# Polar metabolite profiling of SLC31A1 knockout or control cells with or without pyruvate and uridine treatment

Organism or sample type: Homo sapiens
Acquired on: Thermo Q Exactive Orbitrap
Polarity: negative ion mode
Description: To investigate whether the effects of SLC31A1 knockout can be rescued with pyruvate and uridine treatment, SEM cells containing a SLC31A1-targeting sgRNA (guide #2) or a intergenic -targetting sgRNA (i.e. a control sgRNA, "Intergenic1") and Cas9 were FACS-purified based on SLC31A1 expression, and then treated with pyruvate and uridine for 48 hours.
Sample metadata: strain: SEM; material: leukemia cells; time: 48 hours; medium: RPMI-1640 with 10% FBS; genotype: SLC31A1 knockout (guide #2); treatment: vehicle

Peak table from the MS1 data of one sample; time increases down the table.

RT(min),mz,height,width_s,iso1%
9.86,512.090,9.1e4,18,-
9.86,853.059,5.2e5,12,35
9.86,228.052,5.0e5,16,-
9.86,211.035,3.1e5,19,-
9.86,98.025,2.9e5,234,-
9.86,423.040,2.6e5,15,-
9.86,283.265,2.5e5,402,-
9.86,154.003,1.6e5,7,-
9.86,318.095,1.5e5,13,-
9.86,103.040,1.3e5,10,-
9.86,658.037,1.2e5,13,22
9.86,533.066,1.0e5,9,-
9.86,303.054,9.8e4,7,-
9.86,294.994,9.4e4,12,-
9.86,312.938,7.8e4,7,-
9.86,519.100,7.5e4,6,-
9.86,160.041,7.5e4,6,-
9.86,481.542,7.3e4,4,-
9.86,350.036,7.2e4,15,-
9.88,313.045,1.4e5,10,-
9.88,269.030,7.9e4,7,-
9.89,390.037,9.5e5,16,-
9.89,365.054,9.4e5,7,9
9.89,323.029,8.3e5,10,11
9.89,425.004,7.7e5,6,-
9.89,347.043,7.1e5,7,14
9.89,130.999,6.4e5,22,-
9.89,443.014,6.2e5,7,-
9.89,177.041,3.8e5,10,-
9.89,403.063,3.8e5,12,12
9.89,578.961,2.5e5,10,28
9.89,441.050,2.4e5,15,22
9.89,364.058,2.2e5,8,-
9.89,87.006,2.1e5,4,-
9.89,334.047,2.0e5,3,-
9.89,197.977,1.9e5,10,-
9.89,523.074,1.8e5,18,-
9.89,608.080,1.7e5,13,-
9.89,461.025,1.7e5,9,31
9.89,395.028,1.6e5,7,-
